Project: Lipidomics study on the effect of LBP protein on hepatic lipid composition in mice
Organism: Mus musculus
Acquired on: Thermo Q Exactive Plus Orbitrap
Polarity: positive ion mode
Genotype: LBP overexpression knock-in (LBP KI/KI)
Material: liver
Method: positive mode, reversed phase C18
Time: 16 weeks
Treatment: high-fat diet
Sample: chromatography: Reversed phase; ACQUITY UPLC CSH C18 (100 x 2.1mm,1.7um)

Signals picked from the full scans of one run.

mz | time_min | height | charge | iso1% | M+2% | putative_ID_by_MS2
1498.4153 | 16.76 | 2.6e7 | 1 | 141 | - |
549.4902 | 16.76 | 2.5e7 | 1 | 42 | - |
848.7740 | 16.78 | 2.4e9 | 1 | 60 | 19 | TG 50:2, C53H98O6 [M+NH4]+
880.7472 | 16.78 | 2.5e7 | 1 | 36 | - |
212.1899 | 16.78 | 2.5e7 | - | - | - |
796.7431 | 16.78 | 1.8e7 | 1 | 57 | - | TG 46:0, C49H94O6 [M+NH4]+
212.1964 | 16.78 | 1.7e7 | - | - | - |
603.5376 | 16.78 | 1.6e7 | 1 | 37 | - | C39H72O5 [M+H-H2O]+
212.4407 | 16.78 | 1.4e7 | - | - | - |
1679.5133 | 16.78 | 1.2e7 | 1 | 113 | - |
212.4471 | 16.78 | 9.9e6 | - | - | - |
575.5058 | 16.80 | 4.4e7 | 1 | 44 | - |
218.7006 | 16.80 | 3.4e7 | 2 | 19 | - |
1705.5281 | 16.80 | 2.9e7 | 1 | 132 | 85 |
577.5216 | 16.80 | 2.5e7 | 1 | 47 | 11 |
218.9514 | 16.80 | 2.0e7 | - | - | - |
301.5480 | 16.80 | 1.1e7 | - | - | - |
875.7118 | 16.80 | 1.1e7 | - | - | - |
895.7160 | 16.80 | 3.7e6 | - | - | - |
874.7894 | 16.82 | 4.9e9 | 1 | 62 | 20 |
900.8046 | 16.82 | 1.3e9 | 1 | 67 | 24 |
218.6939 | 16.82 | 5.9e7 | 2 | 19 | - |
601.5221 | 16.82 | 3.7e7 | 1 | 45 | - | C39H70O5 [M+H-H2O]+
218.9446 | 16.82 | 3.7e7 | - | - | - |
1731.5449 | 16.82 | 3.7e7 | 1 | 135 | 82 |
875.8698 | 16.82 | 2.4e7 | - | - | - |
857.7646 | 16.82 | 1.7e7 | 1 | 63 | 25 |
1757.5601 | 16.82 | 1.4e7 | 1 | 119 | 74 |
875.9210 | 16.82 | 9.0e6 | - | - | - |
931.8523 | 16.82 | 7.5e6 | - | - | - |
225.2047 | 16.82 | 7.5e6 | 2 | 26 | - |
225.4554 | 16.82 | 4.8e6 | - | - | - |
551.5042 | 16.82 | 4.2e6 | - | - | - |
1736.5000 | 16.82 | 2.8e6 | 1 | 113 | - |
944.8678 | 16.83 | 5.3e7 | 1 | 79 | 24 |
958.8845 | 16.83 | 5.0e7 | 1 | 75 | 27 |
883.7770 | 16.83 | 5.0e6 | - | - | - |
879.7445 | 16.85 | 4.2e7 | - | - | - | C55H100O6 [M+Na]+
225.1976 | 16.85 | 1.5e7 | 2 | 23 | - |
225.4484 | 16.85 | 9.8e6 | - | - | - |
900.6998 | 16.85 | 7.5e6 | 1 | 70 | - |
970.8853 | 16.87 | 2.4e7 | 1 | 64 | - |
938.8187 | 16.87 | 2.9e6 | - | - | - | C60H104O6 [M+NH4]+
950.8205 | 16.88 | 6.8e7 | 1 | 63 | - |
905.7595 | 16.88 | 4.1e7 | 1 | 66 | - |
984.9005 | 16.88 | 2.2e7 | 1 | 66 | 25 |
976.8362 | 16.88 | 1.3e7 | 1 | 91 | - | TG 60:8, C63H106O6 [M+NH4]+
912.8059 | 16.88 | 9.7e6 | - | - | - | TG 55:5, C58H102O6 [M+NH4]+
956.8595 | 16.88 | 6.3e6 | 1 | 64 | - |
921.7331 | 16.88 | 3.5e6 | - | - | - |
1572.4331 | 16.90 | 1.9e7 | 1 | 147 | - |
1579.4292 | 16.90 | 4.7e6 | - | - | - |
955.7783 | 16.90 | 3.3e6 | - | - | - |
231.7088 | 16.92 | 3.0e6 | - | - | - |
926.8201 | 16.94 | 5.6e8 | 1 | 67 | - | TG 56:5, C59H104O6 [M+NH4]+
862.7893 | 16.94 | 4.0e8 | 1 | 63 | 20 | TG 51:2, C54H100O6 [M+NH4]+
952.8359 | 16.94 | 1.3e8 | 1 | 71 | 34 | TG 58:6, C61H106O6 [M+NH4]+
836.7737 | 16.94 | 5.5e7 | 1 | 61 | 21 | TG 49:1, C52H98O6 [M+NH4]+
931.7757 | 16.94 | 3.9e7 | 1 | 63 | 22 | C59H104O6 [M+Na]+
867.7447 | 16.94 | 1.8e7 | 1 | 63 | - | C54H100O6 [M+Na]+
996.8990 | 16.94 | 8.1e6 | 1 | 79 | 30 |
1010.9172 | 16.94 | 7.3e6 | 1 | 78 | - |
231.7017 | 16.94 | 6.7e6 | 2 | 26 | - |
810.7582 | 16.94 | 5.9e6 | 1 | 54 | - |
947.8872 | 16.94 | 5.4e6 | - | - | - |
215.6941 | 16.94 | 4.8e6 | - | - | - |
231.9524 | 16.94 | 4.7e6 | - | - | - |
589.5216 | 16.94 | 4.1e6 | 1 | 40 | - |
215.9450 | 16.94 | 3.2e6 | - | - | - |
947.7499 | 16.94 | 3.1e6 | 1 | 74 | - |
982.8805 | 16.94 | 2.8e6 | - | - | - |
888.8049 | 16.96 | 2.7e8 | 1 | 62 | 23 | TG 53:3, C56H102O6 [M+NH4]+
914.8207 | 16.96 | 4.2e7 | 1 | 62 | - | TG 55:4, C58H104O6 [M+NH4]+
222.1981 | 16.96 | 3.7e6 | - | - | - |
893.7603 | 16.97 | 1.7e7 | 1 | 62 | 20 | C56H102O6 [M+Na]+
369.3531 | 16.97 | 3.5e6 | - | - | - | C27H45+
978.8523 | 16.99 | 2.0e7 | 1 | 78 | 43 | TG 60:7, C63H108O6 [M+NH4]+
957.7920 | 16.99 | 1.4e7 | 1 | 66 | 19 |
919.7758 | 16.99 | 2.8e6 | 1 | 91 | - |
886.8622 | 17.01 | 6.9e6 | 1 | 64 | - |
940.8361 | 17.01 | 4.6e6 | 1 | 80 | - | TG 57:5, C60H106O6 [M+NH4]+
1648.4538 | 17.03 | 3.1e7 | - | - | - |
907.7752 | 17.03 | 3.0e7 | - | - | - |
946.8828 | 17.05 | 5.6e7 | 1 | 73 | 23 |
881.7599 | 17.05 | 4.8e7 | 1 | 60 | 17 | C55H102O6 [M+Na]+
960.8987 | 17.05 | 3.9e7 | 1 | 83 | 28 |
1762.5949 | 17.05 | 2.2e7 | 1 | 61 | 25 |
972.8982 | 17.05 | 1.8e7 | 1 | 73 | - |
986.9155 | 17.05 | 1.7e7 | 1 | 63 | 23 |
932.8642 | 17.05 | 1.3e7 | 1 | 63 | - |
1740.5270 | 17.05 | 4.9e6 | - | - | - |
876.8051 | 17.07 | 5.3e9 | 1 | 62 | 20 | TG 52:2, C55H102O6 [M+NH4]+
902.8201 | 17.07 | 1.7e9 | 1 | 65 | 24 | TG 54:3, C57H104O6 [M+NH4]+
603.5376 | 17.07 | 7.4e7 | 1 | 44 | 11 | C39H71O4+
219.1976 | 17.07 | 5.6e7 | 2 | 20 | - |
1735.5747 | 17.07 | 3.6e7 | 1 | 131 | 75 |
219.2045 | 17.07 | 3.6e7 | 2 | 20 | - |
219.4483 | 17.07 | 3.5e7 | - | - | - |
219.4552 | 17.07 | 2.2e7 | - | - | - |
225.7013 | 17.07 | 1.8e7 | 2 | 21 | - |
225.9521 | 17.07 | 1.2e7 | - | - | - |
225.7085 | 17.07 | 1.0e7 | - | - | - |
301.5495 | 17.07 | 8.8e6 | - | - | - |
859.7772 | 17.07 | 8.7e6 | 1 | 73 | - |
225.9592 | 17.07 | 6.9e6 | - | - | - |
877.2801 | 17.07 | 6.5e6 | 1 | 63 | - |
885.7912 | 17.07 | 4.2e6 | - | - | - | C57H105O6+
850.7894 | 17.08 | 8.6e8 | 1 | 59 | 17 |
577.5215 | 17.08 | 1.2e8 | 1 | 40 | 8 | C37H69O4+
212.6937 | 17.08 | 8.5e6 | - | - | - |
301.5401 | 17.08 | 8.0e6 | - | - | - |
212.7001 | 17.08 | 5.4e6 | - | - | - |
551.5056 | 17.10 | 1.7e7 | 1 | 27 | - | C35H67O4+
1761.5920 | 17.10 | 1.4e7 | - | - | - |
1709.5586 | 17.10 | 1.4e7 | 1 | 141 | 79 |
920.8696 | 17.10 | 1.2e7 | 1 | 59 | - |
934.8839 | 17.10 | 1.0e7 | 1 | 43 | - |
1683.5412 | 17.10 | 8.2e6 | 1 | 99 | - |
212.9447 | 17.10 | 4.7e6 | - | - | - |
212.9508 | 17.10 | 4.0e6 | - | - | - |
824.7737 | 17.11 | 1.9e8 | 1 | 55 | 17 |
855.7442 | 17.11 | 4.8e6 | 1 | 63 | - |
894.8541 | 17.11 | 4.4e6 | - | - | - |
1742.5380 | 17.14 | 3.1e6 | - | - | - |
907.7765 | 17.15 | 2.4e7 | 1 | 61 | 22 | C57H104O6 [M+Na]+
928.8361 | 17.16 | 2.4e8 | 1 | 69 | 27 | TG 56:4, C59H106O6 [M+NH4]+
954.8520 | 17.16 | 4.9e7 | 1 | 69 | 34 | TG 58:5, C61H108O6 [M+NH4]+
1720.4723 | 17.16 | 7.5e6 | 1 | 160 | - |
978.8513 | 17.16 | 5.6e6 | 1 | 53 | - | C63H108O6 [M+NH4]+
232.2056 | 17.16 | 2.7e6 | - | - | - |
933.7913 | 17.17 | 1.6e7 | 1 | 65 | 24 |
829.7299 | 17.17 | 4.5e6 | 1 | 71 | - |
998.9157 | 17.17 | 3.2e6 | 1 | 54 | - |
1012.9330 | 17.17 | 3.0e6 | - | - | - |
980.8676 | 17.18 | 1.2e7 | 1 | 79 | 37 | TG 60:6, C63H110O6 [M+NH4]+
959.8067 | 17.18 | 4.7e6 | 1 | 74 | 27 |
916.8361 | 17.20 | 6.4e7 | 1 | 68 | - | TG 55:3, C58H106O6 [M+NH4]+
874.7898 | 17.20 | 5.1e7 | 1 | 59 | - |
900.8046 | 17.20 | 1.8e7 | 1 | 57 | - |
848.7734 | 17.20 | 1.3e7 | 1 | 61 | - | TG 50:2, C53H98O6 [M+NH4]+
872.7744 | 17.20 | 7.3e6 | 1 | 69 | - |
898.7870 | 17.20 | 6.1e6 | 1 | 56 | - |
927.8243 | 17.20 | 3.8e6 | - | - | - |
924.8052 | 17.20 | 3.7e6 | 1 | 48 | - |
846.7564 | 17.20 | 3.0e6 | 1 | 61 | - |
862.7893 | 17.20 | 2.7e6 | 1 | 46 | - |
890.8203 | 17.22 | 2.4e8 | 1 | 64 | 22 | TG 53:2, C56H104O6 [M+NH4]+
864.8052 | 17.22 | 8.3e7 | 1 | 65 | 21 | TG 51:1, C54H102O6 [M+NH4]+
895.7759 | 17.22 | 1.8e7 | 1 | 64 | 24 | C56H104O6 [M+Na]+
942.8521 | 17.22 | 5.4e6 | 1 | 71 | - | TG 57:4, C60H108O6 [M+NH4]+
922.7937 | 17.22 | 4.9e6 | 1 | 32 | - |
921.7918 | 17.22 | 4.7e6 | - | - | - |
944.8657 | 17.22 | 4.1e6 | - | - | - |
222.7017 | 17.22 | 3.1e6 | - | - | - |
591.5378 | 17.22 | 3.0e6 | - | - | - |
838.7892 | 17.24 | 2.8e7 | 1 | 56 | 19 | TG 49:0, C52H100O6 [M+NH4]+
869.7608 | 17.24 | 7.1e6 | 1 | 66 | 19 | C54H102O6 [M+Na]+
843.7441 | 17.24 | 2.7e6 | 1 | 51 | - | C52H100O6 [M+Na]+
1795.4881 | 17.26 | 5.2e6 | 1 | 122 | - |
935.8069 | 17.30 | 3.7e7 | 1 | 66 | 22 |
369.3529 | 17.30 | 2.2e7 | 1 | 30 | - | C27H45+
888.8785 | 17.30 | 5.8e6 | 1 | 58 | - |
930.8516 | 17.32 | 7.2e8 | 1 | 68 | 27 |
909.7914 | 17.32 | 4.6e7 | 1 | 63 | 20 |
974.9149 | 17.32 | 3.2e7 | 1 | 71 | 25 |
631.5692 | 17.32 | 1.5e7 | 1 | 44 | - | C41H75O4+
1000.9314 | 17.32 | 1.3e7 | 1 | 69 | 22 |
1014.9478 | 17.32 | 1.1e7 | 1 | 80 | 23 | C65H124NO6+
232.7091 | 17.32 | 7.7e6 | 2 | 26 | - |
232.9599 | 17.32 | 5.1e6 | - | - | - |
232.7165 | 17.32 | 4.7e6 | - | - | - |
232.9671 | 17.32 | 3.1e6 | - | - | - |
925.7654 | 17.32 | 3.0e6 | - | - | - |
904.8364 | 17.34 | 1.7e9 | 1 | 64 | 22 | TG 54:2, C57H106O6 [M+NH4]+
956.8674 | 17.34 | 3.4e7 | 1 | 69 | - | TG 58:4, C61H110O6 [M+NH4]+
988.9309 | 17.34 | 2.8e7 | 1 | 71 | 27 |
605.5534 | 17.34 | 2.6e7 | 1 | 48 | 10 |
577.5215 | 17.34 | 2.0e7 | 1 | 46 | - | C37H69O4+
226.2053 | 17.34 | 1.8e7 | 2 | 23 | - |
226.2125 | 17.34 | 1.2e7 | 2 | 23 | - |
226.4560 | 17.34 | 1.2e7 | - | - | - |
1765.6235 | 17.34 | 1.1e7 | 1 | 141 | - |
603.5376 | 17.34 | 1.1e7 | 1 | 39 | - | C39H71O4+
226.4631 | 17.34 | 7.3e6 | - | - | - |
1791.6429 | 17.34 | 3.7e6 | - | - | - |
878.8205 | 17.36 | 1.1e9 | 1 | 63 | 22 | TG 52:1, C55H104O6 [M+NH4]+
948.8990 | 17.36 | 2.0e7 | 1 | 54 | 26 |
962.9138 | 17.36 | 1.7e7 | 1 | 72 | 23 |
1739.6066 | 17.36 | 1.6e7 | 1 | 129 | 64 |
883.7756 | 17.36 | 1.4e7 | 1 | 62 | 19 | C55H104O6 [M+Na]+
1713.5916 | 17.36 | 1.3e7 | 1 | 138 | 78 |
219.7014 | 17.36 | 1.0e7 | 2 | 18 | - |
219.7082 | 17.36 | 8.1e6 | - | - | - |
219.9522 | 17.36 | 6.4e6 | - | - | - |
219.9591 | 17.36 | 4.7e6 | - | - | - |
852.8050 | 17.38 | 1.2e9 | 1 | 59 | 19 |
579.5372 | 17.38 | 4.3e7 | 1 | 39 | 9 |
922.8837 | 17.38 | 2.7e7 | 1 | 64 | 20 | C58H116NO6+
936.8984 | 17.38 | 2.0e7 | 1 | 74 | 30 |
551.5057 | 17.38 | 1.8e7 | 1 | 39 | - | C35H67O4+
